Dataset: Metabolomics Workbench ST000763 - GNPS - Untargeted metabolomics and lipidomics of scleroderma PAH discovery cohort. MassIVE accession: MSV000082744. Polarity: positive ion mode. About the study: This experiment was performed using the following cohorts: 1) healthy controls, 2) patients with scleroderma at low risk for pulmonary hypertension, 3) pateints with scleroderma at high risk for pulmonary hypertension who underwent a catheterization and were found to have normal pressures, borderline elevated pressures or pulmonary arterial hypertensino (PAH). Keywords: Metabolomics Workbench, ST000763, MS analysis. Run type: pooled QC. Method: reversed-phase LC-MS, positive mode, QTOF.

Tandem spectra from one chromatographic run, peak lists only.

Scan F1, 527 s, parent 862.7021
545.453 : 19 | 547.471 : 48 | 565.473 : 13 | 573.498 : 13 | 601.528 : 23 | 721.458 : 15 | 721.649 : 23 | 743.611 : 21 | 758.605 : 19 | 761.597 : 29 | 780.543 : 57 | 781.586 : 15 | 785.671 : 18 | 802.457 : 12 | 802.533 : 14 | 802.570 : 30 | 803.592 : 14 | 804.535 : 14 | 804.557 : 16 | 804.702 : 17 | 827.703 : 117 | 862.705 : 999

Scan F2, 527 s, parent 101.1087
55.058 : 583 | 56.060 : 972 | 59.064 : 761 | 60.049 : 144 | 83.086 : 162 | 84.092 : 999

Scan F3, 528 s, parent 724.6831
59.061 : 41 | 74.098 : 283 | 75.102 : 48 | 100.113 : 103 | 264.271 : 187 | 265.272 : 96 | 361.282 : 38 | 369.348 : 152 | 432.351 : 121 | 615.628 : 118 | 632.647 : 49 | 633.601 : 36 | 633.636 : 999 | 650.627 : 34 | 650.656 : 34 | 651.650 : 366 | 664.454 : 75 | 683.353 : 31 | 707.498 : 49 | 707.595 : 35

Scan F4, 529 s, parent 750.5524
264.269 : 153 | 265.271 : 86 | 615.625 : 80 | 632.634 : 206 | 633.635 : 999 | 650.640 : 70 | 651.648 : 351 | 750.556 : 134

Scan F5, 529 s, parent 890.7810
100.113 : 65 | 184.073 : 36 | 572.476 : 24 | 632.625 : 18 | 672.621 : 35 | 770.598 : 30 | 805.564 : 27 | 808.582 : 80 | 808.628 : 17 | 830.541 : 63 | 830.577 : 33 | 831.628 : 42 | 832.701 : 23 | 855.742 : 54 | 872.724 : 18 | 873.619 : 29 | 873.740 : 18 | 890.772 : 999

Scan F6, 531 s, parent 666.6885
59.063 : 81 | 163.146 : 8 | 219.197 : 8 | 264.274 : 36 | 265.269 : 10 | 266.265 : 9 | 313.283 : 26 | 369.348 : 115 | 379.256 : 11 | 567.576 : 9 | 607.558 : 9 | 608.627 : 10 | 630.633 : 11 | 630.658 : 9 | 631.525 : 30 | 631.564 : 33 | 631.661 : 11 | 632.630 : 24 | 648.654 : 128 | 649.541 : 14 | 649.574 : 27 | 666.681 : 999

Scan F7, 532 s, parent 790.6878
83.088 : 6 | 100.113 : 110 | 184.074 : 67 | 185.074 : 10 | 186.078 : 8 | 308.293 : 8 | 605.553 : 55 | 649.516 : 7 | 672.630 : 10 | 731.494 : 10 | 754.622 : 9 | 772.559 : 7 | 773.561 : 5 | 790.688 : 999

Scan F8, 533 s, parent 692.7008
59.064 : 80 | 88.113 : 9 | 184.077 : 19 | 264.267 : 10 | 307.260 : 20 | 310.317 : 8 | 311.258 : 15 | 339.291 : 76 | 369.345 : 19 | 393.327 : 36 | 393.348 : 33 | 577.517 : 24 | 593.589 : 19 | 593.616 : 15 | 634.641 : 15 | 647.457 : 22 | 657.576 : 168 | 657.637 : 40 | 674.606 : 34 | 674.649 : 135 | 675.580 : 19 | 692.702 : 999

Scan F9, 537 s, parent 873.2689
59.063 : 57 | 184.072 : 111 | 185.075 : 11 | 575.485 : 14 | 785.584 : 28 | 786.596 : 153 | 786.654 : 19 | 808.568 : 5 | 813.581 : 24 | 815.692 : 5 | 832.596 : 11 | 855.736 : 11 | 856.120 : 5 | 873.265 : 999

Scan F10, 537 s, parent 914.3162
83.088 : 10 | 100.113 : 101 | 184.072 : 16 | 576.527 : 12 | 588.434 : 17 | 599.514 : 18 | 616.388 : 18 | 616.513 : 12 | 794.535 : 14 | 813.643 : 24 | 832.557 : 36 | 832.589 : 61 | 832.607 : 14 | 854.131 : 28 | 854.358 : 14 | 854.518 : 21 | 854.584 : 51 | 878.718 : 37 | 879.720 : 68 | 879.740 : 37 | 879.754 : 14 | 914.314 : 999

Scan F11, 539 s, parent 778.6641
100.112 : 41 | 221.046 : 63 | 461.293 : 25 | 473.329 : 109 | 679.669 : 13 | 713.568 : 23 | 725.615 : 44 | 743.621 : 410 | 761.613 : 14 | 761.643 : 37 | 778.668 : 999

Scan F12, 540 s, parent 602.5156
88.075 : 82 | 88.114 : 346 | 602.523 : 999

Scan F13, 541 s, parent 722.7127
59.063 : 109 | 369.349 : 16 | 423.349 : 35 | 425.365 : 69 | 437.364 : 26 | 449.364 : 27 | 453.397 : 12 | 463.379 : 43 | 477.400 : 23 | 533.455 : 16 | 547.454 : 11 | 561.483 : 29 | 575.511 : 24 | 581.544 : 12 | 605.644 : 11 | 607.565 : 40 | 622.652 : 17 | 623.652 : 93 | 635.655 : 11 | 646.640 : 29 | 664.651 : 13 | 722.711 : 999

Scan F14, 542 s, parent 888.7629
571.478 : 63 | 573.491 : 60 | 575.507 : 158 | 577.520 : 59 | 588.468 : 34 | 589.485 : 48 | 591.499 : 50 | 597.488 : 143 | 601.517 : 53 | 615.499 : 39 | 787.591 : 34 | 787.627 : 32 | 801.670 : 32 | 853.725 : 999 | 871.721 : 50 | 888.756 : 898

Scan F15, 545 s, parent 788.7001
100.113 : 288 | 184.073 : 999 | 185.076 : 89 | 369.351 : 148 | 490.394 : 40 | 491.402 : 47 | 492.411 : 38 | 493.420 : 36 | 599.498 : 38 | 770.681 : 112 | 771.637 : 67

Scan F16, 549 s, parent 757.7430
83.087 : 49 | 100.113 : 641 | 337.241 : 27 | 338.244 : 21 | 697.587 : 75 | 757.742 : 999

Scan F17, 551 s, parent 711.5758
343.223 : 122 | 369.353 : 252 | 370.355 : 240 | 409.334 : 101 | 410.335 : 148 | 411.346 : 788 | 412.348 : 999 | 437.364 : 616 | 438.368 : 885 | 440.374 : 90 | 465.395 : 105 | 466.400 : 116 | 468.407 : 56 | 496.443 : 67 | 522.458 : 92 | 524.478 : 98 | 550.488 : 120 | 577.517 : 113 | 578.524 : 772 | 606.554 : 170 | 693.629 : 74 | 694.599 : 85

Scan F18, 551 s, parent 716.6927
59.063 : 246 | 716.691 : 999

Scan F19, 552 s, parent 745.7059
88.077 : 247 | 88.114 : 130 | 745.712 : 999

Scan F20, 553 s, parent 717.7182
59.064 : 999 | 60.062 : 79 | 60.083 : 176 | 88.111 : 53 | 124.999 : 42 | 184.073 : 772 | 259.205 : 172 | 459.288 : 243 | 610.257 : 94 | 630.578 : 71 | 640.627 : 108 | 640.650 : 72

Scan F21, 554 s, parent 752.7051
88.076 : 368 | 88.113 : 999 | 324.285 : 81 | 361.275 : 172 | 369.354 : 232 | 392.285 : 58 | 579.524 : 43 | 611.544 : 72 | 661.659 : 116 | 665.548 : 87 | 717.586 : 72 | 750.224 : 49

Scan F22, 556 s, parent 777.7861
59.064 : 121 | 184.072 : 31 | 264.269 : 191 | 642.651 : 85 | 660.666 : 999 | 672.668 : 31 | 678.677 : 412 | 759.734 : 70

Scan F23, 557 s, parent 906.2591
147.066 : 7 | 207.034 : 12 | 221.085 : 31 | 267.000 : 10 | 281.051 : 38 | 295.103 : 15 | 341.019 : 48 | 355.070 : 131 | 400.979 : 6 | 415.037 : 14 | 429.089 : 195 | 489.063 : 9 | 503.109 : 11 | 651.139 : 8 | 889.218 : 7 | 889.245 : 13 | 906.259 : 999

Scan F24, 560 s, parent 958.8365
88.078 : 8 | 88.113 : 49 | 337.274 : 7 | 605.552 : 10 | 613.479 : 24 | 623.504 : 41 | 647.502 : 231 | 649.525 : 16 | 661.480 : 8 | 821.475 : 9 | 941.724 : 62 | 958.831 : 999

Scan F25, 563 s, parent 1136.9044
219.173 : 12 | 369.248 : 9 | 403.249 : 13 | 417.369 : 34 | 423.265 : 20 | 527.482 : 15 | 557.379 : 21 | 557.396 : 9 | 622.311 : 12 | 685.526 : 26 | 703.514 : 213 | 717.598 : 9 | 746.685 : 13 | 1015.784 : 10 | 1049.866 : 75 | 1076.508 : 22 | 1076.771 : 22 | 1136.906 : 999

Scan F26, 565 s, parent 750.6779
88.113 : 220 | 451.377 : 235 | 453.395 : 121 | 463.379 : 38 | 465.392 : 39 | 467.415 : 35 | 477.392 : 290 | 479.407 : 162 | 491.412 : 75 | 493.425 : 224 | 505.425 : 112 | 521.459 : 104 | 533.456 : 32 | 535.478 : 39 | 549.484 : 999 | 561.484 : 75 | 563.502 : 105 | 577.517 : 69 | 589.514 : 30 | 651.689 : 41 | 733.636 : 41

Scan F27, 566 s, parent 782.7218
88.076 : 92 | 88.113 : 332 | 184.073 : 999 | 551.506 : 67 | 577.521 : 57 | 599.499 : 118 | 723.489 : 227 | 747.635 : 54

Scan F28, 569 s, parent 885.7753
184.073 : 34 | 550.482 : 31 | 573.488 : 218 | 574.488 : 481 | 575.502 : 534 | 576.506 : 999 | 611.463 : 30 | 612.469 : 48 | 614.490 : 31 | 626.525 : 80 | 850.703 : 46 | 868.710 : 384

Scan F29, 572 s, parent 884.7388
88.114 : 10 | 100.112 : 16 | 184.071 : 18 | 313.271 : 9 | 549.484 : 25 | 563.454 : 6 | 571.472 : 13 | 573.482 : 180 | 575.501 : 207 | 577.515 : 59 | 597.487 : 17 | 599.501 : 33 | 601.517 : 18 | 611.467 : 11 | 613.473 : 8 | 625.515 : 11 | 824.502 : 7 | 849.699 : 14 | 867.704 : 91 | 884.742 : 999

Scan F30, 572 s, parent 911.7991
88.112 : 32 | 339.293 : 32 | 575.502 : 52 | 576.509 : 86 | 598.496 : 52 | 599.502 : 493 | 600.507 : 961 | 601.518 : 515 | 602.523 : 999 | 604.539 : 32 | 611.470 : 42 | 612.471 : 59 | 614.482 : 57 | 616.503 : 37 | 624.507 : 74 | 810.602 : 33 | 876.722 : 46 | 894.730 : 584

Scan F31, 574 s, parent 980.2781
147.066 : 6 | 207.034 : 12 | 221.083 : 34 | 281.052 : 77 | 295.102 : 12 | 326.970 : 8 | 341.020 : 36 | 355.069 : 59 | 369.122 : 9 | 415.041 : 15 | 429.089 : 103 | 489.063 : 8 | 503.110 : 109 | 895.697 : 6 | 963.260 : 19 | 963.732 : 46 | 980.279 : 999

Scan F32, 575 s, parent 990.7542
203.175 : 6 | 645.484 : 83 | 669.457 : 8 | 669.491 : 51 | 671.510 : 54 | 823.479 : 8 | 839.762 : 8 | 865.533 : 14 | 891.732 : 8 | 894.526 : 10 | 895.519 : 7 | 909.491 : 9 | 909.522 : 35 | 930.634 : 7 | 939.591 : 16 | 955.588 : 17 | 955.715 : 9 | 973.605 : 10 | 973.722 : 31 | 973.807 : 21 | 973.851 : 11 | 990.745 : 999

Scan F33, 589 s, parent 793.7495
491.408 : 85 | 492.413 : 141 | 493.425 : 357 | 494.428 : 591 | 495.440 : 639 | 496.443 : 999 | 519.440 : 481 | 520.443 : 904 | 521.454 : 113 | 522.459 : 212 | 524.476 : 55 | 547.471 : 278 | 548.475 : 607 | 549.485 : 61 | 550.491 : 161 | 575.503 : 309 | 576.506 : 845 | 577.517 : 99 | 578.521 : 266 | 603.535 : 73 | 604.539 : 322 | 776.681 : 83

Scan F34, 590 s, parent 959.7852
59.063 : 40 | 88.112 : 24 | 599.516 : 10 | 798.653 : 16 | 823.662 : 20 | 824.679 : 34 | 874.700 : 193 | 896.775 : 12 | 899.667 : 293 | 899.757 : 14 | 900.670 : 17 | 900.720 : 43 | 901.717 : 46 | 956.771 : 20 | 959.791 : 999

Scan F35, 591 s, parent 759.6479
184.073 : 483 | 185.075 : 79 | 503.419 : 16 | 559.496 : 15 | 757.154 : 23 | 759.641 : 999

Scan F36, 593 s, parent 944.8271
203.179 : 58 | 269.227 : 65 | 287.237 : 68 | 337.275 : 145 | 339.289 : 72 | 361.275 : 35 | 597.489 : 78 | 599.503 : 420 | 621.489 : 64 | 623.503 : 999 | 625.520 : 318 | 645.487 : 77 | 647.504 : 230 | 649.519 : 106 | 909.734 : 31 | 927.744 : 371

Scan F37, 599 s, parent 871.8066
243.211 : 69 | 261.222 : 118 | 262.225 : 56 | 313.275 : 80 | 337.275 : 74 | 338.278 : 46 | 571.472 : 105 | 572.475 : 188 | 573.487 : 474 | 574.490 : 727 | 575.502 : 694 | 576.505 : 999 | 577.518 : 54 | 578.521 : 97 | 597.488 : 460 | 598.491 : 832 | 599.504 : 135 | 600.507 : 293 | 602.522 : 77 | 836.721 : 160 | 854.731 : 920 | 868.966 : 45

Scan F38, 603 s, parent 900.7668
184.070 : 54 | 340.287 : 66 | 575.511 : 48 | 576.502 : 113 | 577.512 : 303 | 578.513 : 196 | 579.511 : 93 | 599.491 : 224 | 600.495 : 201 | 600.517 : 70 | 601.501 : 343 | 602.514 : 330 | 603.523 : 365 | 604.530 : 157 | 605.534 : 216 | 606.550 : 50 | 625.506 : 45 | 627.531 : 149 | 628.524 : 92 | 629.527 : 87 | 865.766 : 54 | 883.746 : 999

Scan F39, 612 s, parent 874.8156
243.211 : 53 | 261.222 : 89 | 262.224 : 73 | 313.274 : 51 | 314.278 : 58 | 339.289 : 65 | 340.293 : 61 | 551.495 : 52 | 573.486 : 170 | 574.491 : 472 | 575.497 : 729 | 576.506 : 583 | 577.513 : 968 | 578.522 : 858 | 579.525 : 901 | 599.503 : 216 | 600.507 : 739 | 601.511 : 999 | 602.520 : 125 | 603.525 : 169 | 839.740 : 160 | 857.751 : 757

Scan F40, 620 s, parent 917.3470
611.879 : 158 | 612.884 : 977 | 613.892 : 714 | 614.895 : 97 | 917.344 : 999

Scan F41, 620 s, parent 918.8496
612.886 : 85 | 613.892 : 999 | 614.896 : 292 | 918.841 : 191

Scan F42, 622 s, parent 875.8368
263.237 : 70 | 264.240 : 34 | 265.253 : 37 | 313.274 : 45 | 339.290 : 37 | 552.506 : 42 | 573.486 : 41 | 574.490 : 79 | 575.502 : 675 | 576.505 : 903 | 577.517 : 693 | 578.520 : 900 | 580.536 : 43 | 601.517 : 702 | 602.520 : 999 | 603.536 : 97 | 604.536 : 217 | 840.750 : 71 | 858.762 : 405 | 872.991 : 35

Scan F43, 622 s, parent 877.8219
575.500 : 139 | 576.506 : 453 | 577.511 : 869 | 578.518 : 999 | 579.526 : 745 | 580.529 : 614 | 601.519 : 85 | 602.522 : 427 | 603.526 : 836 | 604.529 : 780 | 605.541 : 73 | 606.543 : 73 | 842.761 : 49 | 860.767 : 272

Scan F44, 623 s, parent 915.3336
609.866 : 47 | 610.873 : 432 | 611.880 : 467 | 612.886 : 283 | 613.892 : 107 | 614.896 : 16 | 915.333 : 999

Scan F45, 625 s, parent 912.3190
577.522 : 65 | 591.534 : 300 | 599.504 : 78 | 601.519 : 79 | 603.535 : 91 | 605.551 : 55 | 606.850 : 30 | 607.854 : 220 | 608.863 : 213 | 609.864 : 215 | 610.872 : 147 | 611.505 : 23 | 611.878 : 83 | 612.888 : 55 | 613.518 : 69 | 625.519 : 90 | 627.535 : 88 | 883.788 : 44 | 894.864 : 117 | 895.753 : 28 | 895.780 : 65 | 912.313 : 999

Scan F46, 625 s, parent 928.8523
289.253 : 41 | 577.517 : 82 | 578.523 : 183 | 579.526 : 160 | 599.504 : 96 | 600.506 : 78 | 601.516 : 136 | 602.524 : 171 | 603.531 : 343 | 604.539 : 446 | 605.542 : 458 | 626.523 : 102 | 627.533 : 313 | 628.539 : 754 | 629.543 : 964 | 630.555 : 280 | 631.560 : 417 | 633.573 : 51 | 654.554 : 156 | 655.558 : 202 | 893.785 : 147 | 911.799 : 999

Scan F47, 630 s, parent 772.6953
83.089 : 10 | 100.113 : 215 | 184.075 : 12 | 343.194 : 26 | 344.202 : 25 | 370.358 : 7 | 770.251 : 7 | 772.696 : 999

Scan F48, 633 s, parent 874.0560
252.262 : 78 | 264.273 : 80 | 265.273 : 134 | 573.490 : 169 | 574.489 : 413 | 574.595 : 221 | 575.509 : 688 | 576.502 : 999 | 576.623 : 141 | 577.512 : 304 | 578.528 : 217 | 599.495 : 182 | 600.503 : 521 | 600.612 : 192 | 601.520 : 72 | 602.519 : 120 | 602.544 : 96 | 615.628 : 146 | 616.620 : 73 | 856.708 : 75 | 856.753 : 439 | 856.844 : 204

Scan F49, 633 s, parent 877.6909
265.254 : 37 | 575.505 : 201 | 576.509 : 347 | 577.519 : 796 | 578.522 : 999 | 579.535 : 184 | 580.539 : 319 | 603.535 : 619 | 604.539 : 885 | 606.554 : 53 | 860.781 : 112 | 874.998 : 35

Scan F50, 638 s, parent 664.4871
135.118 : 37 | 147.118 : 40 | 161.135 : 50 | 273.261 : 47 | 369.353 : 999 | 552.349 : 71 | 577.406 : 39 | 608.384 : 65 | 629.541 : 204 | 647.429 : 64 | 647.526 : 58 | 647.562 : 91

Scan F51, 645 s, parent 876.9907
575.501 : 73 | 577.520 : 999 | 579.533 : 66 | 603.535 : 643 | 859.774 : 35

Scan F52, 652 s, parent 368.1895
88.116 : 559 | 102.126 : 715 | 116.147 : 482 | 130.162 : 170 | 135.113 : 87 | 147.114 : 271 | 199.962 : 842 | 229.192 : 113 | 241.195 : 231 | 243.213 : 232 | 247.242 : 117 | 247.901 : 117 | 259.233 : 479 | 259.255 : 360 | 264.014 : 484 | 267.129 : 122 | 267.149 : 244 | 273.251 : 616 | 281.107 : 999 | 309.228 : 393 | 316.923 : 530

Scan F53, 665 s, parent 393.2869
71.087 : 78 | 88.114 : 42 | 100.113 : 61 | 149.023 : 708 | 150.027 : 654 | 151.028 : 373 | 167.033 : 128 | 168.037 : 43 | 169.040 : 89 | 263.155 : 44 | 280.165 : 58 | 281.169 : 71 | 287.893 : 44 | 297.911 : 97 | 297.925 : 32 | 310.146 : 34 | 310.201 : 63 | 315.925 : 127 | 332.954 : 64 | 333.019 : 55 | 351.171 : 102 | 393.291 : 999

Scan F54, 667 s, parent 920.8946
369.352 : 78 | 535.474 : 87 | 549.487 : 201 | 551.501 : 201 | 563.497 : 110 | 575.504 : 69 | 577.520 : 306 | 579.536 : 163 | 591.535 : 130 | 605.548 : 149 | 607.566 : 432 | 619.565 : 993 | 621.581 : 698 | 623.568 : 76 | 633.579 : 73 | 635.603 : 95 | 647.596 : 999 | 649.596 : 378 | 661.609 : 68 | 663.631 : 129 | 675.631 : 184 | 903.842 : 64

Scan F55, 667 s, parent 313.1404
65.045 : 32 | 91.055 : 828 | 105.030 : 73 | 149.022 : 999 | 170.091 : 31 | 187.036 : 32 | 196.142 : 44 | 205.087 : 314 | 236.002 : 49 | 269.036 : 217

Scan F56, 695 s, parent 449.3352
59.063 : 395 | 88.114 : 15 | 350.337 : 39 | 366.173 : 21 | 366.209 : 27 | 366.247 : 14 | 407.192 : 24 | 449.341 : 999

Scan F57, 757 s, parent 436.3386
71.089 : 24 | 84.080 : 15 | 88.114 : 87 | 102.127 : 41 | 113.132 : 15 | 149.023 : 484 | 167.033 : 75 | 263.056 : 29 | 271.974 : 51 | 279.159 : 67 | 349.196 : 18 | 353.204 : 74 | 353.227 : 31 | 375.965 : 32 | 391.285 : 460 | 419.315 : 92 | 436.342 : 999

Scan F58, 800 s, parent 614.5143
83.087 : 10 | 100.113 : 233 | 252.985 : 15 | 266.999 : 16 | 281.015 : 59 | 295.029 : 20 | 309.044 : 14 | 521.258 : 8 | 549.319 : 20 | 551.304 : 17 | 563.342 : 74 | 579.376 : 85 | 579.533 : 15 | 597.382 : 34 | 597.455 : 31 | 614.514 : 999

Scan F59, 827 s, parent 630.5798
83.091 : 27 | 88.115 : 9 | 100.113 : 270 | 240.135 : 10 | 552.286 : 12 | 552.304 : 23 | 570.316 : 192 | 613.473 : 24 | 630.579 : 999

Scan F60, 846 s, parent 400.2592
74.098 : 55 | 88.077 : 93 | 88.113 : 999 | 271.156 : 34 | 339.973 : 38 | 383.279 : 38
